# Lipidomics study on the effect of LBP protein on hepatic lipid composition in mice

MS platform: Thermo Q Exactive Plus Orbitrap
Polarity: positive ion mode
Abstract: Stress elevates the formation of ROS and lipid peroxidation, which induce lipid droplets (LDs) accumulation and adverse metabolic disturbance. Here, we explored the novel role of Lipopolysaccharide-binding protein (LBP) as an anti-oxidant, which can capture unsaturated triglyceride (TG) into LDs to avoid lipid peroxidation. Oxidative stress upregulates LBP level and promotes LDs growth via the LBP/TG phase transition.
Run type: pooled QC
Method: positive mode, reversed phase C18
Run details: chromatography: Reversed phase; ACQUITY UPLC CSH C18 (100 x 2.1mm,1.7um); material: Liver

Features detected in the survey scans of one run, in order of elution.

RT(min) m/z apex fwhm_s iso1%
9.78 810.599 3.0e9 10 51
9.78 1620.191 1.4e8 6 103
9.78 202.646 3.3e7 10 13
9.78 202.653 2.1e7 10 13
9.80 1602.144 7.9e7 6 100
9.83 792.552 1.3e9 7 50
9.83 836.614 1.2e8 7 49
9.83 1584.097 9.5e7 5 93
9.87 538.518 1.5e8 6 39
9.87 520.508 8.8e7 6 36
9.87 582.508 2.1e7 5 38
9.87 900.595 2.0e7 5 65
9.89 782.569 2.0e7 7 45
9.89 835.602 1.9e7 7 -
9.91 658.540 4.8e8 5 45
9.91 758.569 3.5e7 8 46
9.91 337.273 2.1e7 5 24
9.94 1596.191 2.9e7 6 105
9.94 1578.144 2.8e7 6 98
9.95 684.555 6.3e7 7 52
9.97 786.599 4.5e9 8 49
9.97 1572.191 2.2e8 6 99
10.01 663.453 1.4e8 7 48
10.01 680.480 6.3e7 7 48
10.03 764.573 3.3e7 6 47
10.04 848.614 4.8e7 6 54
10.04 808.580 1.7e7 14 49
10.06 718.537 1.6e8 6 42
10.06 608.524 7.2e7 11 44
10.08 758.569 4.7e7 6 52
10.08 834.599 2.6e7 9 -
10.08 782.568 2.6e7 6 -
10.09 1554.144 3.4e7 6 107
10.13 568.565 3.5e7 5 40
10.13 734.569 2.1e7 16 53
10.15 768.552 2.1e9 10 47
10.15 1536.097 2.3e8 7 95
10.15 627.535 3.3e7 10 44
10.18 794.567 7.5e7 6 48
10.20 634.540 1.4e9 6 44
10.20 617.514 7.2e7 6 45
10.20 337.273 5.5e7 6 22
10.20 599.503 2.3e7 6 46
10.21 748.584 3.0e7 7 51
10.21 639.495 2.6e7 8 48
10.23 836.614 3.2e8 5 51
10.25 745.620 3.7e7 6 50
10.27 812.614 8.3e8 6 53
10.27 1580.160 1.7e7 5 86
10.28 794.605 2.6e7 5 46
10.28 540.534 2.4e7 6 41
10.30 774.599 1.3e8 8 47
10.30 710.571 3.1e7 6 53
10.30 1512.097 2.8e7 7 97
10.33 744.552 1.2e9 7 46
10.33 776.557 1.0e8 6 48
10.33 1488.097 6.9e7 5 92
10.33 603.534 2.4e7 6 39
10.35 720.589 1.3e8 7 46
10.37 824.614 1.7e8 6 54
10.37 752.557 6.2e7 6 50
10.37 806.568 5.6e7 7 51
10.40 746.604 2.3e8 7 48
10.43 658.540 1.1e9 6 45
10.43 663.495 7.5e7 6 45
10.43 313.273 4.3e7 6 20
10.43 641.514 3.2e7 6 44
10.49 684.555 1.2e9 8 49
10.49 796.620 8.5e7 7 51
10.49 689.510 7.7e7 7 51
10.49 339.289 5.1e7 7 22
10.49 712.587 3.8e7 7 52
10.49 667.529 2.9e7 8 58
10.51 783.571 3.3e7 9 -
10.51 778.573 3.0e7 11 48
10.56 794.568 2.9e8 5 51
10.56 800.614 2.8e8 6 51
10.56 622.540 2.2e7 8 41
10.59 838.630 2.1e8 6 54
10.59 770.568 1.6e8 6 48
10.59 862.630 3.1e7 6 55
10.61 575.429 3.4e7 5 38
10.63 684.202 2.6e8 5 66
10.65 710.571 2.3e7 6 49
10.66 752.557 3.1e8 5 46
10.66 702.542 2.7e7 6 46
10.68 782.568 1.2e8 8 48
10.68 778.573 4.1e7 7 52
10.70 772.619 3.7e7 6 51
10.74 758.568 8.8e7 8 45
10.74 784.579 3.2e7 10 34
10.74 808.580 1.8e7 8 41
10.76 762.599 6.3e8 6 47
10.78 686.571 2.6e8 5 48
10.78 785.652 1.4e8 5 50
10.79 634.540 3.1e8 6 43
10.79 639.495 2.3e7 5 42
10.81 759.636 3.6e8 5 47
10.83 660.555 5.0e8 7 46
10.83 665.511 2.3e7 6 52
10.83 643.529 2.0e7 7 47
10.84 339.288 2.0e7 8 25
10.86 788.615 1.6e9 8 49
10.86 1576.222 3.1e7 6 99
10.86 754.574 1.9e7 7 53
10.90 728.558 2.0e7 6 55
10.91 796.583 1.4e8 6 52
10.91 838.630 5.6e7 7 56
10.93 811.667 4.9e8 6 53
10.93 712.586 2.1e7 5 53
10.95 770.568 2.8e7 6 44
10.96 785.652 9.0e7 6 48
10.98 814.630 1.4e8 6 51
11.04 610.540 1.5e9 6 41
11.04 615.494 2.6e8 6 41
11.04 575.502 9.0e7 6 40
11.04 593.513 2.5e7 5 48
11.04 631.469 2.1e7 6 45
11.06 313.273 9.2e7 5 22
11.06 285.221 3.5e7 6 19
11.07 566.549 2.2e8 6 39
11.07 548.539 1.3e8 6 40
11.07 588.532 2.3e7 6 39
11.10 640.623 2.2e7 5 42
11.12 636.556 2.8e9 7 43
11.12 641.510 2.6e8 8 45
11.12 601.518 1.2e8 6 41
11.12 337.273 1.1e8 11 23
11.12 339.288 1.0e8 7 24
11.12 619.529 9.3e7 7 40
11.12 657.485 2.4e7 11 44
11.21 746.568 1.6e8 6 45
11.21 712.587 2.9e7 5 46
11.22 660.555 3.6e7 8 48
11.24 796.583 5.7e7 6 52
11.26 686.571 1.7e8 7 47
11.26 691.526 2.5e7 7 46
11.28 848.651 1.9e7 7 52
11.32 772.584 1.8e7 14 52
11.35 799.667 1.7e8 6 51
11.35 831.693 1.7e7 6 53
11.39 662.571 1.8e8 7 47
11.39 667.526 3.8e7 7 41
11.40 773.652 1.5e8 7 50
11.42 802.631 2.7e7 9 53
11.44 804.589 4.0e7 7 51
11.46 780.589 4.2e7 7 51
11.48 596.597 1.4e8 6 42
11.50 748.620 3.2e7 7 49
11.59 686.571 2.8e8 6 48
11.59 691.526 5.7e7 7 48
11.59 712.586 3.8e7 6 51
11.59 714.602 2.4e7 6 51
11.63 624.555 3.0e7 6 40
11.63 824.651 2.4e7 7 53
11.67 758.220 3.6e8 5 76
11.67 688.586 1.6e8 6 48
11.67 580.565 2.0e7 5 41
11.68 693.541 3.8e7 6 46
11.68 650.571 2.8e7 7 40
11.68 786.252 1.8e7 6 72
11.77 603.461 4.6e7 6 40
11.79 780.589 4.3e7 6 52
11.84 835.664 6.2e7 7 52
11.84 816.645 3.1e7 9 53
11.84 972.732 2.1e7 6 63
11.86 1626.358 4.5e7 6 102
11.86 790.630 3.5e7 7 52
11.88 813.683 2.5e9 7 52
11.88 203.417 2.6e7 7 13
11.88 203.424 1.8e7 7 13
11.94 787.667 1.3e9 7 50
11.94 662.571 5.2e8 6 47
11.94 341.304 2.4e7 6 27
11.94 645.545 2.1e7 6 46
11.94 667.526 2.0e7 9 39
11.96 688.586 2.3e7 7 44
11.98 612.555 2.5e8 7 42
11.98 577.518 2.6e7 7 43
11.98 313.273 2.1e7 6 20
12.00 617.511 4.2e7 7 40
12.00 809.649 3.2e7 12 50
12.04 638.571 8.6e8 6 43
12.04 603.534 5.4e7 7 47
12.04 621.545 1.9e7 7 48
12.05 643.526 1.5e8 7 43
12.05 339.289 1.1e8 7 23
12.07 659.501 2.0e7 15 -
12.19 664.586 2.3e8 7 46
12.19 620.597 9.3e7 5 43
12.19 669.542 4.1e7 7 46
12.19 602.586 3.9e7 5 44
12.19 337.273 2.9e7 5 21
12.19 341.304 2.7e7 5 27
12.19 642.579 1.8e7 5 36
12.21 774.599 2.2e7 7 53
12.23 594.581 1.2e8 5 43
12.23 576.570 5.3e7 5 42
12.23 616.564 1.8e7 5 43
12.25 463.447 2.5e7 6 31
12.27 810.680 8.4e7 5 56
12.30 815.697 7.2e7 7 51
12.32 646.612 3.5e8 6 47
12.32 628.602 1.3e8 6 47
12.32 668.594 4.8e7 7 47
12.32 747.733 1.8e7 6 51
12.34 784.664 7.7e7 6 52
12.34 801.683 7.4e7 6 52
12.36 789.682 3.3e7 7 50
12.38 620.597 6.8e7 6 44
12.38 602.586 2.7e7 6 42
12.44 269.226 8.4e7 7 22
12.44 827.698 3.4e7 7 50
12.48 833.708 1.8e7 6 48
12.50 801.683 9.5e8 6 51
12.50 823.664 5.3e7 9 51
12.61 832.239 2.4e8 5 81
12.63 269.226 1.1e8 7 22
12.63 860.271 1.8e7 6 72
12.74 634.613 7.8e7 7 45
12.74 616.602 2.9e7 5 45
12.74 656.595 2.1e7 7 46
12.78 624.628 4.8e7 7 46
12.81 608.597 3.4e7 8 45
12.87 798.681 6.8e7 6 54
12.89 647.458 7.2e8 7 46
12.89 803.698 2.8e7 7 47
12.93 634.613 5.2e7 6 44
12.93 616.602 1.8e7 6 49
12.96 619.526 5.1e7 5 40
12.96 974.748 2.6e7 5 57
12.98 614.571 2.5e7 5 43
13.02 837.680 6.0e7 10 51
13.02 203.921 1.8e7 6 13
13.02 1630.390 1.7e7 6 117
13.03 815.699 1.8e9 7 52
13.03 744.591 1.8e8 7 54
13.03 727.565 6.6e7 7 54
13.03 772.623 1.8e7 9 55
13.06 666.603 4.2e7 6 46
13.08 640.587 6.2e7 6 41
13.08 645.542 2.0e7 6 45
13.10 694.597 1.7e7 6 47
13.25 648.628 1.3e9 6 47
13.25 630.618 5.3e8 6 45
13.25 1296.248 7.5e7 5 88
13.25 670.610 4.8e7 8 48
13.25 749.748 4.6e7 8 57
13.25 1318.230 3.0e7 6 94
13.25 735.733 2.7e7 8 56
13.31 1270.233 2.0e7 5 90
13.33 622.613 5.9e8 6 45
13.33 604.602 2.5e8 6 43
13.33 644.595 2.6e7 6 43
13.33 723.733 2.4e7 6 48
13.33 1244.218 2.2e7 5 89
13.33 1266.199 2.1e7 5 84
13.37 812.696 7.5e7 6 55
13.37 829.714 2.1e7 8 54
13.39 906.258 2.1e8 5 91
13.39 934.286 1.7e7 7 85
13.41 817.713 1.8e7 8 47
13.54 829.714 4.7e7 8 53
13.59 269.226 2.2e9 8 22
13.59 213.163 2.4e7 8 15
13.63 650.644 2.5e7 6 47
13.63 672.626 1.9e7 6 47
13.75 662.645 2.2e7 5 47
13.77 814.670 7.7e7 5 56
13.77 784.644 2.0e7 7 55
13.84 636.629 4.5e8 5 46
13.84 618.618 2.0e8 5 45
13.84 658.610 3.7e7 8 46
13.84 737.749 2.6e7 5 53
13.84 1294.231 1.7e7 5 98
13.99 647.558 3.2e7 6 42
13.99 786.659 2.3e7 6 57
14.10 980.277 1.8e8 6 97
14.10 1008.300 2.0e7 7 90
14.15 269.226 5.5e7 5 21
14.17 650.644 4.4e7 5 48
14.33 650.644 7.8e8 6 47
14.33 632.633 3.0e8 6 47
14.33 751.764 3.3e7 7 50
14.33 1300.280 3.0e7 5 91
14.33 672.626 2.8e7 9 49
14.33 1322.261 2.1e7 5 94
14.33 737.748 1.9e7 7 57
14.37 758.568 3.4e7 5 47
14.37 782.568 3.2e7 5 46
14.37 806.568 3.1e7 5 48
14.37 810.599 1.7e7 5 53
14.37 786.599 1.7e7 5 50
14.38 736.644 4.3e7 6 51
14.51 888.706 1.9e7 18 62
14.53 840.684 1.4e8 7 63
14.55 812.654 1.6e9 5 60
14.55 795.627 4.5e8 5 60
14.55 817.607 7.4e7 5 55
14.55 203.160 1.9e7 5 19
14.55 855.683 1.8e7 5 55
14.62 940.737 6.9e7 6 66
14.62 1040.769 1.9e7 6 72
14.62 664.660 1.7e7 6 43
14.66 990.753 2.6e7 7 75
14.68 269.226 5.6e8 6 21
14.68 914.722 3.4e7 11 59
14.72 762.659 7.8e7 7 52
14.74 1054.296 1.9e8 5 103
14.74 1082.321 2.9e7 6 92
14.76 864.706 1.1e8 8 62
14.76 788.675 6.0e7 21 55
14.76 888.706 1.7e7 6 -
14.78 664.660 3.0e7 6 50
14.80 814.691 9.1e7 27 60
14.86 838.690 5.0e7 11 59
14.88 966.753 1.5e8 7 69
14.92 1016.769 3.6e7 6 73
14.92 914.778 2.0e7 10 67
14.94 910.746 2.1e7 7 70
14.96 890.721 1.1e8 12 61
14.98 916.737 2.4e8 8 66
14.98 1440.987 4.0e7 7 91
15.00 940.737 5.5e7 6 72
15.04 864.706 8.4e7 6 60
15.08 1467.002 1.8e8 12 90
15.08 599.503 9.5e7 12 41
15.08 1449.977 4.8e7 12 84
15.08 738.659 2.9e7 8 49
15.08 971.787 2.2e7 12 41
15.12 992.768 4.7e8 5 73
15.12 1020.799 1.9e7 6 82
15.14 764.675 2.0e8 6 51
15.16 942.752 4.1e8 10 68
15.18 866.721 2.7e8 11 61
15.18 790.690 1.9e8 18 53
15.18 828.706 1.9e7 11 55
15.19 1493.018 2.0e7 11 89
15.23 1128.314 1.8e8 5 103
15.23 916.737 1.6e8 5 66
15.23 1157.342 1.8e7 4 88
15.25 816.706 5.0e8 9 57
15.26 890.722 1.1e8 4 64
15.26 845.736 2.2e7 18 40
15.34 840.706 2.8e8 6 61
15.35 968.768 5.7e8 5 70
15.35 994.784 1.4e8 5 73
15.39 842.721 3.9e8 15 59
15.39 890.778 2.4e7 7 59
15.43 868.737 9.0e8 7 60
15.43 892.737 5.5e8 6 64
15.43 942.752 2.4e8 5 68
15.44 778.690 1.8e7 5 59
15.46 918.752 8.8e8 13 66
15.46 886.747 5.9e7 6 57
15.46 1469.018 5.7e7 9 88
15.47 912.761 4.2e7 6 56
15.47 804.706 2.0e7 6 -
15.49 894.752 1.4e9 16 61
15.49 978.847 1.9e7 16 78
15.53 944.768 2.5e9 5 68
15.53 236.189 3.1e7 5 22
15.53 932.768 2.4e7 4 66
15.53 236.439 2.1e7 5 -
15.53 1014.849 2.0e7 5 70
15.53 949.723 1.7e7 6 55
15.54 972.796 6.6e7 11 62
15.54 830.722 3.4e7 14 55
15.54 1028.863 2.7e7 5 70
15.58 1203.334 2.2e8 4 103
15.58 1202.333 1.8e8 4 -
15.61 968.768 7.0e8 5 71
15.61 994.785 2.0e8 4 69
15.63 868.737 8.5e8 8 60
15.63 854.721 2.1e7 5 48
15.66 842.721 4.3e8 6 58
15.66 766.691 1.0e8 5 57
15.68 882.753 6.3e7 6 63
15.68 856.737 4.5e7 11 56
15.68 804.706 3.1e7 5 52
15.70 906.753 1.1e8 5 66
15.72 792.706 7.2e8 5 54
15.72 932.768 5.0e7 6 69
15.74 920.768 2.1e9 6 66
15.74 946.782 5.3e8 6 67
15.74 230.189 2.5e7 6 22
15.75 818.721 8.1e8 6 56
15.75 996.800 7.7e7 9 67
15.80 844.737 1.3e9 7 60
15.80 944.768 5.8e8 6 68
15.80 970.784 3.4e8 6 73
15.82 573.486 2.3e7 5 50
15.82 217.936 1.8e7 5 -
15.84 870.753 2.2e9 10 62
15.84 217.685 2.8e7 5 18
15.84 954.846 1.8e7 6 63
15.84 940.831 1.8e7 4 48
15.86 1277.352 1.1e8 5 104
15.86 1276.351 8.7e7 5 -
15.87 868.738 2.9e8 5 62
